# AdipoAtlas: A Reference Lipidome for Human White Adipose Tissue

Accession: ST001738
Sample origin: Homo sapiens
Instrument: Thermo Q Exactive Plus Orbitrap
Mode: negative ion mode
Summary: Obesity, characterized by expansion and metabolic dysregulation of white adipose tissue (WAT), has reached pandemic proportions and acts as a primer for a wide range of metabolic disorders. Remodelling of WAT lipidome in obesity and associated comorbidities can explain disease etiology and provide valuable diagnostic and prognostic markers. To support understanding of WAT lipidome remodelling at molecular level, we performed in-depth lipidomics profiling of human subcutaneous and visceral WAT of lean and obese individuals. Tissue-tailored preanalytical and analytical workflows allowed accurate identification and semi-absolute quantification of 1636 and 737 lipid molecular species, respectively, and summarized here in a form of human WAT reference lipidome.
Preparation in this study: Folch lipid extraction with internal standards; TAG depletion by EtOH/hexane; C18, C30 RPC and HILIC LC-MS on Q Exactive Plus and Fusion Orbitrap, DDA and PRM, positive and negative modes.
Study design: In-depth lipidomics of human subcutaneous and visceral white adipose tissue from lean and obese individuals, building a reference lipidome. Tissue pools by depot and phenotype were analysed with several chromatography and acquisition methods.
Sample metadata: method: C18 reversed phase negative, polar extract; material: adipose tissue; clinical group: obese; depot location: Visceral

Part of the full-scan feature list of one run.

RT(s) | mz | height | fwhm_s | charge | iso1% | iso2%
457 | 440.889 | 1.7e5 | 84 | - | - | -
457 | 576.864 | 1.0e5 | 60 | - | - | -
457 | 644.851 | 5.9e4 | 24 | - | - | -
457 | 243.953 | 5.1e4 | 62 | - | - | -
457 | 352.912 | 4.5e4 | 75 | - | - | -
457 | 216.937 | 5.1e4 | 80 | - | - | -
457 | 492.899 | 4.7e4 | 66 | - | - | -
458 | 514.893 | 2.5e5 | 76 | - | - | -
458 | 582.881 | 1.5e5 | 74 | - | - | -
458 | 191.946 | 1.1e5 | 339 | - | - | -
458 | 436.877 | 9.3e4 | 75 | - | - | -
458 | 333.938 | 5.7e4 | 78 | - | - | -
458 | 530.867 | 5.5e4 | 77 | - | - | -
458 | 572.852 | 4.7e4 | 63 | - | - | -
458 | 395.908 | 3.8e4 | 80 | - | - | -
459 | 402.885 | 4.0e4 | 90 | - | - | -
460 | 598.854 | 4.6e4 | 75 | - | - | -
463 | 297.243 | 4.1e4 | 11 | - | - | -
464 | 361.181 | 5.2e4 | 10 | - | - | -
464 | 356.130 | 1.3e5 | 10 | 1 | 13 | -
464 | 288.936 | 8.5e4 | 5 | - | - | -
464 | 430.928 | 5.6e4 | 77 | - | - | -
464 | 561.122 | 4.3e4 | 11 | - | - | -
465 | 346.101 | 3.8e4 | 8 | - | - | -
466 | 227.202 | 7.1e4 | 12 | - | - | -
466 | 158.975 | 9.7e5 | 16 | - | - | -
469 | 288.936 | 8.7e4 | 4 | - | - | -
471 | 463.208 | 7.2e4 | 9 | 1 | 22 | -
473 | 457.191 | 4.2e4 | 9 | - | - | -
473 | 395.220 | 1.2e5 | 9 | 1 | 26 | -
474 | 525.178 | 4.2e4 | 8 | - | - | -
475 | 166.924 | 9.2e4 | 417 | - | - | -
475 | 370.296 | 5.4e4 | 11 | - | - | -
475 | 134.866 | 3.0e5 | 9 | - | - | -
476 | 404.302 | 6.9e4 | 10 | - | - | -
477 | 271.228 | 1.1e5 | 26 | - | - | -
478 | 393.214 | 7.2e4 | 8 | - | - | -
479 | 695.416 | 9.8e4 | 9 | 1 | 45 | -
481 | 519.150 | 6.9e4 | 12 | - | - | -
481 | 158.976 | 1.2e6 | 10 | - | - | -
481 | 387.197 | 7.4e4 | 15 | - | - | -
481 | 331.221 | 7.2e4 | 8 | - | - | -
482 | 451.163 | 7.8e4 | 12 | 1 | 22 | -
482 | 372.116 | 4.7e4 | 12 | - | - | -
482 | 321.205 | 4.0e4 | 12 | - | - | -
482 | 383.175 | 7.1e4 | 10 | 1 | 17 | -
483 | 115.921 | 9.3e5 | 334 | - | - | -
483 | 100.933 | 4.9e5 | 301 | - | - | -
483 | 435.185 | 5.1e4 | 13 | 1 | 25 | -
483 | 382.145 | 1.6e5 | 15 | - | - | -
484 | 253.217 | 3.6e5 | 12 | 1 | 18 | -
484 | 590.364 | 4.0e4 | 9 | 1 | 41 | -
485 | 353.142 | 4.5e4 | 11 | - | - | -
485 | 697.432 | 3.3e5 | 8 | 1 | 46 | 11
485 | 743.438 | 8.7e4 | 8 | - | - | -
485 | 733.409 | 7.8e4 | 8 | 1 | 44 | 27
485 | 587.138 | 7.8e4 | 14 | 1 | 24 | -
485 | 636.349 | 4.9e4 | 13 | 1 | 38 | -
485 | 655.125 | 4.5e4 | 15 | 1 | 24 | -
485 | 471.380 | 3.8e4 | 9 | - | - | -
486 | 520.385 | 5.8e4 | 11 | - | - | -
488 | 568.362 | 3.1e5 | 15 | - | - | -
488 | 415.192 | 4.7e4 | 15 | - | - | -
489 | 134.865 | 8.6e5 | 96 | - | - | -
489 | 569.365 | 1.0e5 | 13 | - | - | -
491 | 490.375 | 3.8e4 | 9 | - | - | -
494 | 416.302 | 8.0e4 | 10 | 1 | 29 | -
494 | 502.427 | 4.4e4 | 11 | 1 | 41 | -
495 | 134.865 | 8.4e5 | 3 | - | - | -
495 | 507.195 | 7.1e4 | 9 | - | - | -
495 | 299.259 | 6.4e4 | 10 | 1 | 24 | -
495 | 480.309 | 4.6e4 | 9 | 1 | 29 | -
495 | 433.191 | 1.9e5 | 9 | - | - | -
495 | 502.182 | 3.9e4 | 9 | - | - | -
496 | 371.220 | 3.3e5 | 9 | 1 | 25 | -
496 | 439.208 | 1.6e5 | 9 | 1 | 27 | -
496 | 417.213 | 5.7e4 | 10 | - | - | -
497 | 434.194 | 4.7e4 | 10 | - | - | -
497 | 501.178 | 1.6e5 | 10 | - | - | -
497 | 705.140 | 5.0e4 | 11 | - | - | -
497 | 575.183 | 4.5e4 | 9 | - | - | -
497 | 411.160 | 3.9e4 | 9 | - | - | -
498 | 569.166 | 9.8e4 | 10 | 1 | 28 | -
498 | 432.161 | 9.5e4 | 10 | 1 | 19 | -
498 | 637.153 | 8.7e4 | 11 | 1 | 33 | -
498 | 437.212 | 7.7e4 | 11 | - | - | -
498 | 485.201 | 6.2e4 | 11 | - | - | -
498 | 773.128 | 3.9e4 | 10 | - | - | -
498 | 465.207 | 5.0e4 | 12 | 1 | 26 | -
499 | 134.866 | 3.4e5 | 11 | - | - | -
501 | 433.332 | 3.9e4 | 9 | - | - | -
502 | 520.849 | 4.4e4 | 11 | - | - | -
502 | 578.869 | 3.9e4 | 13 | - | - | -
503 | 374.906 | 1.2e5 | 29 | - | - | -
503 | 576.864 | 9.3e4 | 12 | - | - | -
503 | 492.899 | 4.4e4 | 12 | - | - | -
504 | 446.906 | 3.5e5 | 26 | - | - | -
504 | 498.915 | 3.8e4 | 10 | - | - | -
504 | 239.949 | 5.3e4 | 13 | - | - | -
504 | 312.875 | 3.8e4 | 100 | - | - | -
505 | 424.912 | 5.4e4 | 13 | - | - | -
505 | 302.899 | 4.3e4 | 17 | - | - | -
506 | 225.897 | 4.6e4 | 14 | - | - | -
506 | 514.893 | 2.5e5 | 13 | 1 | 11 | -
506 | 440.889 | 1.5e5 | 14 | 1 | 9 | -
506 | 520.910 | 1.4e5 | 15 | 1 | 10 | -
506 | 508.876 | 1.2e5 | 12 | - | - | -
506 | 442.894 | 8.6e4 | 27 | - | - | -
506 | 430.928 | 5.6e4 | 13 | 1 | 25 | -
506 | 530.867 | 5.5e4 | 13 | - | - | -
506 | 356.924 | 4.8e4 | 15 | - | - | -
506 | 296.890 | 4.6e4 | 30 | - | - | -
506 | 376.903 | 4.2e4 | 24 | - | - | -
507 | 378.918 | 6.7e5 | 27 | 1 | 8 | 3
507 | 452.923 | 2.4e5 | 27 | - | - | -
507 | 294.953 | 1.9e5 | 28 | - | - | -
507 | 582.881 | 1.5e5 | 10 | 1 | 10 | -
507 | 368.889 | 1.4e5 | 14 | - | - | -
507 | 288.936 | 1.2e5 | 25 | 1 | 13 | -
507 | 419.257 | 1.1e5 | 10 | - | - | -
507 | 588.898 | 7.9e4 | 14 | - | - | -
507 | 504.864 | 7.4e4 | 12 | - | - | -
507 | 510.881 | 6.4e4 | 13 | - | - | -
507 | 215.868 | 6.2e4 | 9 | - | - | -
507 | 256.955 | 6.1e4 | 11 | - | - | -
507 | 644.851 | 5.4e4 | 9 | - | - | -
507 | 170.833 | 5.1e4 | 12 | - | - | -
507 | 468.896 | 4.9e4 | 27 | - | - | -
507 | 572.851 | 4.4e4 | 11 | - | - | -
507 | 395.908 | 4.0e4 | 13 | - | - | -
507 | 169.833 | 3.8e4 | 13 | - | - | -
507 | 178.978 | 6.4e5 | 44 | - | - | -
507 | 650.868 | 6.5e4 | 10 | - | - | -
507 | 402.885 | 3.9e4 | 13 | - | - | -
508 | 297.243 | 7.1e4 | 15 | - | - | -
508 | 364.938 | 3.9e4 | 9 | - | - | -
511 | 288.936 | 4.3e4 | 3 | - | - | -
512 | 408.161 | 1.4e5 | 15 | - | - | -
512 | 419.274 | 4.7e4 | 12 | 1 | 26 | -
512 | 398.132 | 4.4e4 | 12 | - | - | -
513 | 158.975 | 1.2e6 | 9 | - | - | -
514 | 375.247 | 4.9e4 | 13 | 1 | 34 | -
515 | 545.166 | 9.6e4 | 13 | 1 | 24 | -
515 | 347.220 | 8.7e4 | 10 | 1 | 22 | -
515 | 461.201 | 8.2e4 | 12 | - | - | -
515 | 642.396 | 7.4e4 | 8 | 1 | 35 | -
515 | 441.207 | 6.1e4 | 14 | 1 | 26 | -
515 | 391.262 | 4.7e4 | 8 | 1 | 27 | 36
515 | 329.249 | 5.6e5 | 8 | 1 | 24 | 3
515 | 636.349 | 1.9e5 | 17 | 1 | 33 | 10
515 | 409.191 | 1.7e5 | 10 | 1 | 18 | -
515 | 413.212 | 8.5e4 | 13 | 1 | 25 | 89
515 | 379.158 | 7.3e4 | 9 | - | - | -
515 | 558.333 | 4.4e4 | 11 | 1 | 29 | -
515 | 117.919 | 4.0e4 | 27 | - | - | -
515 | 204.124 | 3.7e4 | 15 | - | - | -
516 | 134.865 | 9.4e5 | 21 | - | - | -
516 | 349.242 | 2.4e5 | 8 | 1 | 18 | -
516 | 393.213 | 6.0e4 | 10 | 1 | 24 | 20
516 | 477.178 | 1.4e5 | 12 | 1 | 27 | -
516 | 704.337 | 9.0e4 | 19 | 1 | 35 | -
516 | 681.140 | 4.8e4 | 16 | - | - | -
516 | 772.324 | 4.4e4 | 21 | 1 | 33 | -
516 | 427.163 | 4.1e4 | 10 | - | - | -
517 | 115.921 | 9.2e5 | 83 | - | - | -
518 | 613.153 | 8.3e4 | 14 | 1 | 28 | -
518 | 483.195 | 3.8e4 | 10 | - | - | -
518 | 294.953 | 8.5e4 | 6 | - | - | -
520 | 419.180 | 1.8e5 | 13 | - | - | -
522 | 480.309 | 1.8e5 | 11 | 1 | 24 | -
522 | 420.183 | 5.0e4 | 11 | - | - | -
522 | 737.427 | 4.7e4 | 8 | 1 | 52 | -
523 | 504.442 | 4.6e4 | 10 | 1 | 46 | -
525 | 739.443 | 8.1e4 | 8 | 1 | 48 | -
528 | 396.218 | 8.5e5 | 9 | 1 | 29 | 4
530 | 391.262 | 4.5e4 | 8 | - | - | -
532 | 134.865 | 1.0e6 | 28 | - | - | -
539 | 243.953 | 4.5e4 | 30 | - | - | -
540 | 242.943 | 1.2e6 | 107 | - | - | -
540 | 284.925 | 4.0e4 | 65 | - | - | -
541 | 256.955 | 8.3e4 | 15 | - | - | -
541 | 172.958 | 5.7e4 | 7 | - | - | -
542 | 288.937 | 1.1e5 | 29 | - | - | -
542 | 327.921 | 4.1e4 | 66 | - | - | -
543 | 146.966 | 1.1e5 | 157 | - | - | -
544 | 248.960 | 1.1e6 | 148 | - | - | -
546 | 464.351 | 3.8e4 | 8 | - | - | -
547 | 474.380 | 1.3e5 | 8 | 1 | 34 | -
547 | 588.837 | 4.1e4 | 63 | - | - | -
548 | 419.180 | 1.2e5 | 9 | - | - | -
548 | 516.442 | 9.0e4 | 9 | 1 | 34 | -
548 | 330.252 | 6.6e4 | 10 | - | - | -
548 | 416.353 | 4.1e4 | 9 | - | - | -
549 | 329.249 | 2.6e5 | 10 | - | - | -
550 | 299.259 | 4.4e4 | 10 | - | - | -
552 | 306.252 | 4.4e4 | 9 | - | - | -
553 | 157.012 | 8.1e4 | 284 | - | - | -
554 | 305.249 | 1.8e5 | 11 | - | - | -
554 | 539.101 | 5.5e4 | 9 | 1 | 30 | -
555 | 134.865 | 9.0e5 | 12 | - | - | -
557 | 509.190 | 8.5e4 | 8 | - | - | -
557 | 400.909 | 6.0e4 | 77 | - | - | -
557 | 541.099 | 4.2e4 | 9 | - | - | -
558 | 536.884 | 5.3e4 | 57 | - | - | -
558 | 426.342 | 4.2e4 | 5 | - | - | -
559 | 447.909 | 3.8e4 | 72 | - | - | -
559 | 520.910 | 2.1e5 | 73 | - | - | -
559 | 576.864 | 1.3e5 | 66 | - | - | -
559 | 650.868 | 1.1e5 | 38 | - | - | -
559 | 394.891 | 1.0e5 | 76 | - | - | -
559 | 470.366 | 9.9e4 | 10 | - | - | -
559 | 332.922 | 6.3e4 | 83 | - | - | -
559 | 598.854 | 5.1e4 | 65 | - | - | -
559 | 198.923 | 4.1e4 | 84 | - | - | -
559 | 481.332 | 3.8e4 | 13 | - | - | -
560 | 134.866 | 5.9e5 | 13 | - | - | -
560 | 443.349 | 8.3e4 | 10 | - | - | -
560 | 462.879 | 6.8e4 | 75 | - | - | -
560 | 379.922 | 5.9e4 | 76 | - | - | -
560 | 640.839 | 4.3e4 | 30 | - | - | -
560 | 232.915 | 1.4e5 | 84 | - | - | -
560 | 328.904 | 5.3e4 | 74 | - | - | -
561 | 402.885 | 4.5e4 | 73 | - | - | -
561 | 566.903 | 4.5e4 | 64 | - | - | -
561 | 561.252 | 4.3e4 | 8 | - | - | -
563 | 492.899 | 5.6e4 | 72 | - | - | -
563 | 656.885 | 5.2e4 | 34 | - | - | -
563 | 426.375 | 4.6e4 | 7 | - | - | -
563 | 582.881 | 2.0e5 | 65 | - | - | -
563 | 372.901 | 1.4e5 | 75 | - | - | -
563 | 644.851 | 7.7e4 | 64 | - | - | -
563 | 718.856 | 6.5e4 | 27 | - | - | -
564 | 452.923 | 3.2e5 | 75 | - | - | -
564 | 341.306 | 2.9e5 | 9 | 1 | 29 | -
564 | 242.176 | 1.4e5 | 9 | - | - | -
564 | 468.896 | 6.4e4 | 69 | - | - | -
564 | 452.862 | 6.3e4 | 75 | - | - | -
564 | 498.916 | 4.8e4 | 65 | - | - | -
564 | 552.367 | 4.0e4 | 15 | - | - | -
564 | 304.914 | 2.2e5 | 76 | 1 | 8 | -
564 | 712.839 | 4.7e4 | 34 | - | - | -
565 | 396.891 | 6.0e4 | 72 | - | - | -
565 | 409.293 | 4.4e4 | 8 | - | - | -
565 | 405.268 | 1.3e5 | 9 | 1 | 24 | -
565 | 173.926 | 7.4e4 | 74 | - | - | -
566 | 311.934 | 4.7e4 | 78 | - | - | -
566 | 158.978 | 8.7e5 | 11 | - | - | -
566 | 108.935 | 1.6e5 | 421 | - | - | -
566 | 403.262 | 4.7e4 | 11 | - | - | -
569 | 370.887 | 6.1e4 | 72 | - | - | -
569 | 401.925 | 3.9e4 | 68 | - | - | -
570 | 464.314 | 1.8e5 | 11 | - | - | -
570 | 170.833 | 4.9e4 | 35 | - | - | -
570 | 312.875 | 4.7e4 | 84 | - | - | -
570 | 217.865 | 3.9e4 | 34 | - | - | -
571 | 215.868 | 5.5e4 | 64 | - | - | -
571 | 102.957 | 3.1e5 | 213 | - | - | -
572 | 430.928 | 8.0e4 | 74 | - | - | -
572 | 424.912 | 7.2e4 | 73 | - | - | -
572 | 376.903 | 5.3e4 | 70 | - | - | -
572 | 465.318 | 5.0e4 | 11 | - | - | -
572 | 444.891 | 4.0e4 | 58 | - | - | -
572 | 226.966 | 4.0e5 | 84 | 1 | 14 | 15
572 | 238.932 | 2.5e5 | 84 | - | - | -
572 | 368.889 | 1.7e5 | 75 | - | - | -
572 | 243.947 | 5.9e4 | 84 | - | - | -
572 | 520.849 | 5.8e4 | 66 | - | - | -
572 | 302.899 | 4.6e4 | 78 | - | - | -
572 | 265.951 | 4.5e4 | 70 | - | - | -
572 | 560.886 | 4.5e4 | 60 | - | - | -
573 | 152.925 | 5.2e4 | 89 | - | - | -
574 | 508.876 | 1.6e5 | 72 | - | - | -
574 | 248.900 | 1.0e5 | 377 | - | - | -
575 | 288.936 | 1.1e5 | 47 | 1 | 15 | -
575 | 148.950 | 5.8e4 | 78 | - | - | -
576 | 378.918 | 7.7e5 | 76 | - | - | -
576 | 451.343 | 3.6e5 | 10 | 1 | 28 | 6
576 | 362.941 | 2.8e5 | 73 | - | - | -
576 | 440.889 | 1.8e5 | 74 | - | - | -
576 | 300.902 | 1.3e5 | 78 | - | - | -
576 | 244.888 | 5.1e4 | 204 | - | - | -
576 | 356.924 | 5.1e4 | 75 | - | - | -
576 | 240.929 | 8.8e4 | 84 | - | - | -
576 | 154.919 | 5.4e4 | 208 | - | - | -
576 | 438.874 | 3.9e4 | 69 | - | - | -
577 | 374.906 | 1.3e5 | 78 | - | - | -
577 | 436.877 | 1.1e5 | 72 | - | - | -
577 | 167.837 | 5.1e4 | 31 | - | - | -
577 | 239.949 | 3.8e4 | 35 | - | - | -
578 | 294.953 | 2.1e5 | 77 | - | - | -
578 | 308.916 | 9.4e4 | 79 | - | - | -
578 | 216.937 | 5.6e4 | 76 | - | - | -
578 | 197.963 | 5.4e4 | 77 | - | - | -
578 | 453.926 | 4.0e4 | 30 | - | - | -
578 | 134.866 | 3.3e5 | 6 | - | - | -
578 | 333.938 | 6.7e4 | 74 | - | - | -
579 | 510.881 | 8.1e4 | 67 | - | - | -
579 | 572.851 | 7.5e4 | 55 | - | - | -
579 | 530.867 | 6.5e4 | 72 | - | - | -
579 | 578.869 | 5.7e4 | 65 | - | - | -
580 | 310.931 | 7.2e5 | 84 | - | - | -
580 | 446.906 | 4.5e5 | 74 | - | - | -
580 | 296.890 | 6.2e4 | 68 | - | - | -
581 | 384.935 | 4.4e5 | 78 | 1 | 8 | 3
581 | 514.893 | 3.3e5 | 73 | - | - | -
581 | 306.919 | 2.5e5 | 79 | - | - | -
581 | 588.898 | 1.1e5 | 65 | 1 | 13 | -
581 | 442.894 | 1.1e5 | 75 | - | - | -
581 | 504.864 | 9.6e4 | 65 | - | - | -
581 | 259.934 | 5.3e4 | 76 | - | - | -
581 | 395.908 | 4.8e4 | 68 | - | - | -
581 | 364.938 | 3.8e4 | 73 | - | - | -
581 | 352.912 | 5.5e4 | 41 | - | - | -
581 | 228.903 | 3.9e4 | 78 | - | - | -
585 | 305.249 | 1.8e5 | 9 | 1 | 20 | -
587 | 169.833 | 4.1e4 | 28 | - | - | -
587 | 225.897 | 4.7e4 | 73 | - | - | -
589 | 178.978 | 5.8e5 | 52 | - | - | -
589 | 372.312 | 6.3e4 | 9 | - | - | -
589 | 747.254 | 4.0e4 | 10 | 1 | 38 | -
590 | 543.292 | 2.7e5 | 9 | 1 | 30 | -
590 | 611.279 | 1.5e5 | 10 | 1 | 29 | -
590 | 679.266 | 8.8e4 | 9 | 1 | 30 | -
590 | 673.249 | 5.7e4 | 8 | 1 | 27 | -
590 | 533.263 | 4.9e4 | 9 | 1 | 29 | 39
590 | 605.262 | 4.3e4 | 9 | 1 | 40 | -
591 | 407.317 | 1.1e6 | 9 | 1 | 26 | 3
591 | 475.304 | 2.8e5 | 9 | 1 | 29 | -
591 | 139.040 | 7.1e4 | 10 | - | - | -
591 | 331.264 | 4.8e5 | 10 | 1 | 25 | 3
592 | 421.245 | 2.2e5 | 10 | - | - | -
592 | 134.875 | 3.9e4 | 36 | - | - | -
593 | 422.249 | 4.7e4 | 10 | - | - | -
596 | 519.143 | 7.0e4 | 11 | 1 | 28 | 83
597 | 158.975 | 1.1e6 | 5 | - | - | -
599 | 384.161 | 1.1e5 | 9 | 1 | 19 | -
600 | 468.341 | 6.5e4 | 8 | - | - | -
601 | 323.220 | 5.3e4 | 9 | 1 | 23 | -
601 | 467.338 | 2.0e5 | 8 | - | - | -
601 | 594.396 | 8.6e4 | 7 | 1 | 52 | -
601 | 657.141 | 4.8e4 | 10 | 1 | 35 | -
601 | 374.132 | 4.8e4 | 9 | - | - | -
601 | 417.207 | 4.3e4 | 10 | - | - | -
602 | 453.178 | 9.6e4 | 9 | 1 | 28 | -
602 | 589.153 | 8.5e4 | 10 | 1 | 27 | -
602 | 521.165 | 8.3e4 | 10 | 1 | 25 | -
602 | 355.158 | 7.9e4 | 8 | - | - | -
602 | 389.212 | 7.1e4 | 9 | 1 | 22 | 49
602 | 385.191 | 8.9e4 | 8 | - | - | -
602 | 437.201 | 6.0e4 | 9 | 1 | 29 | -
603 | 369.213 | 4.7e4 | 8 | - | - | -
604 | 255.233 | 5.8e5 | 11 | 1 | 18 | -
604 | 437.240 | 2.1e5 | 8 | 1 | 25 | -
604 | 178.949 | 9.4e4 | 804 | - | - | -
604 | 313.078 | 6.9e4 | 8 | - | - | -
605 | 532.421 | 4.3e4 | 5 | - | - | -
605 | 525.312 | 5.6e4 | 12 | - | - | -
606 | 602.373 | 6.2e5 | 12 | 1 | 35 | 7
606 | 139.007 | 2.4e5 | 22 | - | - | -
606 | 620.411 | 4.6e4 | 6 | 1 | 51 | -
608 | 100.933 | 8.1e5 | 13 | - | - | -
608 | 556.383 | 3.5e5 | 12 | - | - | -
608 | 187.942 | 7.8e4 | 12 | - | - | -
608 | 560.326 | 7.5e4 | 11 | 1 | 30 | -
608 | 892.776 | 5.2e4 | 9 | - | - | -
608 | 165.019 | 4.3e4 | 12 | - | - | -
609 | 540.357 | 5.5e4 | 10 | 1 | 39 | -
609 | 587.312 | 4.2e4 | 14 | - | - | -
609 | 381.144 | 5.1e4 | 7 | - | - | -
609 | 102.932 | 4.0e4 | 18 | - | - | -
610 | 893.773 | 2.0e5 | 8 | 1 | 61 | 15
610 | 557.386 | 1.2e5 | 12 | - | - | -
610 | 122.101 | 1.1e5 | 9 | - | - | -
610 | 293.176 | 8.0e4 | 26 | - | - | -
610 | 536.373 | 7.9e4 | 9 | 1 | 34 | 44
610 | 429.179 | 6.6e4 | 11 | - | - | -
610 | 630.327 | 4.5e4 | 8 | - | - | -
610 | 488.042 | 4.3e4 | 9 | - | - | -
610 | 391.174 | 4.2e4 | 5 | - | - | -
611 | 231.931 | 2.4e5 | 15 | 1 | 12 | -
611 | 117.929 | 7.9e4 | 13 | - | - | -
611 | 117.919 | 4.0e4 | 31 | - | - | -
611 | 114.934 | 3.7e4 | 11 | - | - | -
612 | 724.646 | 1.5e5 | 8 | 1 | 54 | 14
612 | 395.229 | 1.4e5 | 13 | - | - | -
612 | 328.257 | 5.2e4 | 11 | - | - | -
612 | 128.959 | 4.3e4 | 28 | - | - | -
612 | 909.745 | 4.2e4 | 11 | 1 | 61 | -
612 | 379.147 | 4.1e4 | 12 | - | - | -
612 | 156.981 | 1.1e5 | 26 | - | - | -
612 | 164.947 | 9.9e4 | 344 | - | - | -
612 | 159.939 | 9.2e4 | 19 | - | - | -
612 | 412.210 | 7.9e4 | 12 | - | - | -
612 | 128.035 | 6.4e4 | 13 | - | - | -
613 | 117.019 | 8.0e4 | 24 | - | - | -
613 | 139.007 | 2.2e5 | 40 | - | - | -
613 | 327.254 | 1.9e5 | 11 | - | - | -
613 | 504.363 | 1.9e5 | 8 | 1 | 36 | 30
613 | 108.935 | 1.5e5 | 3 | - | - | -
613 | 558.359 | 7.0e4 | 12 | - | - | -
